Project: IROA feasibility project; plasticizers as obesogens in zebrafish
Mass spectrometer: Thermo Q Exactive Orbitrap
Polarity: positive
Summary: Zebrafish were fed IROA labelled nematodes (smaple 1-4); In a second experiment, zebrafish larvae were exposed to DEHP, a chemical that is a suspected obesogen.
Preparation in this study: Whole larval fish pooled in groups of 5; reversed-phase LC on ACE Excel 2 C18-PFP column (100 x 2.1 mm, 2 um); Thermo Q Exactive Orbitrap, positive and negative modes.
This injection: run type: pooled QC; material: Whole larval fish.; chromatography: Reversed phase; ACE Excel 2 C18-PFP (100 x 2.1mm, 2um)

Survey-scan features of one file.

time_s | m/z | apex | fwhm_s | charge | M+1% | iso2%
413 | 94.998 | 6.5e4 | 3 | - | - | -
413 | 144.011 | 4.4e4 | 2 | - | - | -
413 | 134.501 | 3.7e4 | 2 | - | - | -
413 | 126.016 | 3.6e4 | 2 | - | - | -
413 | 294.030 | 3.3e4 | 2 | - | - | -
413 | 252.967 | 3.2e4 | 3 | - | - | -
413 | 216.984 | 2.9e5 | 2 | 1 | 3 | -
413 | 116.528 | 2.3e5 | 2 | - | - | -
413 | 316.998 | 1.3e5 | 2 | 1 | 21 | 19
413 | 219.016 | 1.1e5 | 2 | - | - | -
413 | 77.005 | 9.1e4 | 2 | - | - | -
413 | 238.987 | 7.6e4 | 2 | - | - | -
413 | 375.000 | 7.0e4 | 2 | 1 | 13 | 42
413 | 286.966 | 6.7e4 | 3 | - | - | -
413 | 302.981 | 6.3e4 | 3 | - | - | -
413 | 116.510 | 6.0e4 | 2 | - | - | -
413 | 295.026 | 5.7e4 | 3 | - | - | -
413 | 222.972 | 5.3e4 | 2 | - | - | -
413 | 207.000 | 4.2e4 | 2 | - | - | -
413 | 136.527 | 3.2e5 | 3 | - | - | -
413 | 97.991 | 1.7e5 | 3 | - | - | -
413 | 353.988 | 1.5e5 | 2 | - | - | -
413 | 276.020 | 1.5e5 | 3 | 1 | 13 | -
413 | 253.005 | 1.4e5 | 2 | - | - | -
413 | 221.964 | 1.3e5 | 3 | - | - | -
413 | 171.013 | 1.3e5 | 2 | - | - | -
413 | 152.991 | 1.0e5 | 3 | - | - | -
413 | 202.985 | 9.7e4 | 3 | - | - | -
413 | 224.110 | 5.3e4 | 2 | - | - | -
413 | 145.029 | 5.1e4 | 3 | - | - | -
413 | 164.500 | 5.0e4 | 3 | - | - | -
413 | 156.538 | 4.6e4 | 2 | - | - | -
413 | 90.550 | 4.5e4 | 2 | - | - | -
413 | 107.523 | 4.4e4 | 2 | - | - | -
413 | 206.962 | 4.3e4 | 2 | - | - | -
413 | 172.012 | 3.5e4 | 2 | - | - | -
413 | 104.003 | 2.3e5 | 2 | - | - | -
413 | 123.498 | 1.7e5 | 3 | - | - | -
413 | 189.019 | 7.5e4 | 4 | - | - | -
413 | 245.988 | 7.2e4 | 3 | - | - | -
413 | 175.019 | 4.3e4 | 2 | - | - | -
413 | 117.526 | 4.1e4 | 2 | - | - | -
413 | 232.128 | 1.3e5 | 2 | - | - | -
413 | 134.019 | 6.1e4 | 2 | - | - | -
413 | 114.007 | 3.8e4 | 3 | - | - | -
414 | 89.507 | 1.6e5 | 47 | - | - | -
414 | 167.037 | 5.3e4 | 4 | - | - | -
414 | 122.096 | 8.9e4 | 5 | - | - | -
416 | 70.514 | 3.3e4 | 10 | - | - | -
417 | 90.507 | 3.7e4 | 7 | - | - | -
418 | 123.049 | 6.2e4 | 1 | - | - | -
418 | 195.968 | 6.3e4 | 44 | - | - | -
419 | 91.524 | 8.5e4 | 36 | - | - | -
419 | 90.504 | 7.3e4 | 9 | - | - | -
420 | 82.022 | 9.1e4 | 37 | - | - | -
420 | 119.001 | 7.5e4 | 45 | - | - | -
420 | 181.072 | 4.8e4 | 2 | - | - | -
421 | 124.037 | 3.6e4 | 45 | - | - | -
421 | 111.522 | 3.5e4 | 9 | - | - | -
421 | 178.123 | 2.4e5 | 10 | - | - | -
421 | 90.550 | 7.0e4 | 7 | - | - | -
422 | 162.002 | 4.6e4 | 46 | - | - | -
422 | 83.536 | 8.2e4 | 9 | - | - | -
422 | 163.997 | 3.5e4 | 42 | - | - | -
422 | 111.044 | 3.3e4 | 20 | - | - | -
423 | 134.045 | 2.5e5 | 2 | 1 | 6 | -
423 | 123.049 | 5.6e4 | 1 | - | - | -
424 | 70.514 | 4.0e4 | 8 | - | - | -
424 | 83.536 | 7.7e4 | 2 | - | - | -
424 | 130.065 | 3.2e4 | 10 | - | - | -
425 | 91.524 | 8.6e4 | 7 | - | - | -
425 | 103.032 | 4.4e4 | 13 | - | - | -
425 | 239.148 | 1.7e5 | 3 | 1 | 13 | -
425 | 261.130 | 1.4e5 | 3 | 1 | 13 | -
425 | 136.073 | 1.0e5 | 3 | - | - | -
425 | 256.174 | 8.7e4 | 3 | 1 | 15 | -
425 | 284.206 | 4.6e4 | 3 | - | - | -
425 | 208.133 | 9.8e4 | 4 | 1 | 14 | -
425 | 113.060 | 5.4e4 | 44 | - | - | -
426 | 102.008 | 3.3e4 | 12 | - | - | -
427 | 211.094 | 3.8e4 | 17 | - | - | -
427 | 90.505 | 5.6e4 | 4 | - | - | -
428 | 100.510 | 1.4e5 | 96 | - | - | -
428 | 186.980 | 3.4e4 | 45 | - | - | -
428 | 82.022 | 1.0e5 | 7 | - | - | -
429 | 83.037 | 5.5e4 | 3 | - | - | -
429 | 70.514 | 3.4e4 | 2 | - | - | -
431 | 89.507 | 1.5e5 | 7 | - | - | -
431 | 83.037 | 6.1e4 | 1 | - | - | -
431 | 70.514 | 3.7e4 | 7 | - | - | -
431 | 111.522 | 4.1e4 | 10 | - | - | -
432 | 137.987 | 4.3e4 | 46 | - | - | -
432 | 74.060 | 1.0e5 | 68 | - | - | -
433 | 83.536 | 8.6e4 | 15 | - | - | -
433 | 90.503 | 7.7e4 | 23 | - | - | -
433 | 72.081 | 3.2e4 | 83 | - | - | -
434 | 176.972 | 1.7e5 | 45 | - | - | -
435 | 181.084 | 6.7e4 | 3 | - | - | -
435 | 141.091 | 5.9e4 | 4 | - | - | -
435 | 130.509 | 4.4e4 | 44 | - | - | -
435 | 82.022 | 9.9e4 | 12 | - | - | -
435 | 83.517 | 3.8e4 | 22 | - | - | -
435 | 128.950 | 3.8e4 | 44 | - | - | -
436 | 196.600 | 3.7e4 | 2 | 2 | 29 | -
437 | 272.007 | 1.1e5 | 2 | 1 | 13 | -
437 | 381.015 | 6.2e4 | 2 | - | - | -
437 | 87.026 | 5.5e4 | 2 | - | - | -
437 | 189.520 | 3.2e4 | 2 | - | - | -
437 | 279.052 | 1.0e5 | 2 | 1 | 11 | -
437 | 102.091 | 7.0e4 | 8 | - | - | -
437 | 168.009 | 6.8e4 | 2 | - | - | -
437 | 77.999 | 5.0e4 | 7 | - | - | -
437 | 353.219 | 5.0e4 | 5 | - | - | -
437 | 335.010 | 4.7e4 | 2 | - | - | -
437 | 74.060 | 1.1e5 | 8 | - | - | -
437 | 88.076 | 1.6e5 | 33 | - | - | -
437 | 90.548 | 7.7e4 | 56 | - | - | -
438 | 147.030 | 4.7e4 | 45 | - | - | -
438 | 129.055 | 3.4e4 | 4 | - | - | -
438 | 177.113 | 7.1e4 | 5 | 2 | 23 | -
438 | 101.059 | 3.3e4 | 31 | - | - | -
440 | 89.507 | 1.6e5 | 8 | - | - | -
440 | 90.504 | 7.4e4 | 5 | - | - | -
440 | 300.201 | 2.4e5 | 2 | 1 | 13 | -
440 | 305.156 | 1.4e5 | 2 | 1 | 12 | -
440 | 283.174 | 1.3e5 | 2 | 1 | 14 | -
440 | 328.232 | 3.4e4 | 2 | - | - | -
440 | 161.064 | 4.2e4 | 2 | - | - | -
441 | 279.052 | 1.7e5 | 2 | 1 | 11 | -
441 | 87.026 | 6.9e4 | 2 | - | - | -
441 | 168.009 | 1.8e5 | 2 | 2 | 13 | -
441 | 335.010 | 1.3e5 | 2 | 1 | 15 | -
441 | 189.519 | 5.9e4 | 2 | 2 | 17 | -
441 | 316.036 | 4.7e4 | 2 | - | - | -
441 | 209.035 | 4.5e4 | 2 | - | - | -
441 | 341.026 | 4.2e4 | 2 | - | - | -
441 | 196.508 | 4.1e4 | 2 | - | - | -
441 | 178.012 | 4.0e4 | 2 | - | - | -
441 | 349.974 | 3.9e4 | 2 | - | - | -
441 | 305.984 | 3.9e4 | 2 | - | - | -
441 | 190.518 | 3.6e4 | 2 | - | - | -
442 | 180.533 | 3.2e4 | 2 | - | - | -
442 | 102.007 | 3.5e4 | 5 | - | - | -
442 | 83.037 | 6.0e4 | 3 | - | - | -
443 | 199.128 | 4.4e4 | 6 | - | - | -
443 | 83.517 | 4.1e4 | 14 | - | - | -
443 | 192.138 | 2.9e5 | 3 | 1 | 16 | -
443 | 74.060 | 1.1e5 | 2 | - | - | -
444 | 244.972 | 1.8e5 | 2 | 1 | 7 | 52
444 | 89.507 | 1.5e5 | 5 | - | - | -
444 | 70.514 | 3.6e4 | 9 | - | - | -
444 | 137.009 | 1.4e5 | 2 | - | - | -
444 | 131.516 | 9.9e4 | 2 | - | - | -
444 | 140.521 | 8.6e4 | 2 | - | - | -
444 | 129.013 | 4.4e4 | 2 | - | - | -
444 | 120.008 | 4.2e4 | 2 | - | - | -
444 | 152.029 | 3.7e4 | 2 | - | - | -
444 | 221.006 | 3.6e4 | 2 | - | - | -
445 | 302.195 | 4.9e4 | 2 | - | - | -
445 | 225.109 | 7.3e4 | 24 | - | - | -
445 | 90.507 | 4.8e4 | 3 | - | - | -
445 | 90.548 | 7.8e4 | 7 | - | - | -
445 | 102.061 | 4.4e4 | 14 | - | - | -
445 | 83.037 | 6.0e4 | 4 | - | - | -
446 | 90.502 | 7.4e4 | 3 | - | - | -
447 | 77.999 | 5.8e4 | 16 | - | - | -
447 | 198.120 | 4.9e4 | 12 | - | - | -
447 | 113.096 | 5.1e4 | 3 | - | - | -
447 | 108.536 | 3.4e4 | 3 | - | - | -
447 | 113.017 | 3.3e4 | 35 | - | - | -
448 | 314.179 | 4.0e4 | 2 | - | - | -
448 | 276.070 | 9.5e4 | 2 | 1 | 9 | -
448 | 254.087 | 6.1e4 | 2 | - | - | -
448 | 97.534 | 4.2e4 | 27 | - | - | -
448 | 94.546 | 5.0e4 | 38 | - | - | -
449 | 83.536 | 8.5e4 | 3 | - | - | -
449 | 119.013 | 5.4e4 | 42 | - | - | -
449 | 102.062 | 3.5e4 | 5 | - | - | -
450 | 83.536 | 7.4e4 | 2 | - | - | -
450 | 123.040 | 4.2e4 | 46 | - | - | -
452 | 82.022 | 1.1e5 | 11 | - | - | -
452 | 123.048 | 3.3e4 | 14 | - | - | -
452 | 152.947 | 4.9e4 | 44 | - | - | -
452 | 83.517 | 4.4e4 | 3 | - | - | -
452 | 96.526 | 4.6e4 | 44 | - | - | -
452 | 162.008 | 4.4e4 | 44 | - | - | -
452 | 90.507 | 5.0e4 | 4 | - | - | -
453 | 344.226 | 2.8e5 | 2 | 1 | 17 | -
453 | 349.183 | 8.0e4 | 2 | 1 | 16 | -
453 | 327.200 | 7.7e4 | 2 | 1 | 18 | -
454 | 83.037 | 5.9e4 | 9 | - | - | -
454 | 255.943 | 3.7e4 | 44 | - | - | -
454 | 90.507 | 4.9e4 | 2 | - | - | -
455 | 91.524 | 1.0e5 | 31 | - | - | -
455 | 109.522 | 5.8e4 | 35 | - | - | -
455 | 150.120 | 6.6e4 | 9 | - | - | -
455 | 215.125 | 8.3e4 | 4 | - | - | -
455 | 123.554 | 6.3e4 | 8 | - | - | -
455 | 117.091 | 9.6e4 | 9 | - | - | -
455 | 166.144 | 8.4e4 | 9 | 1 | 5 | -
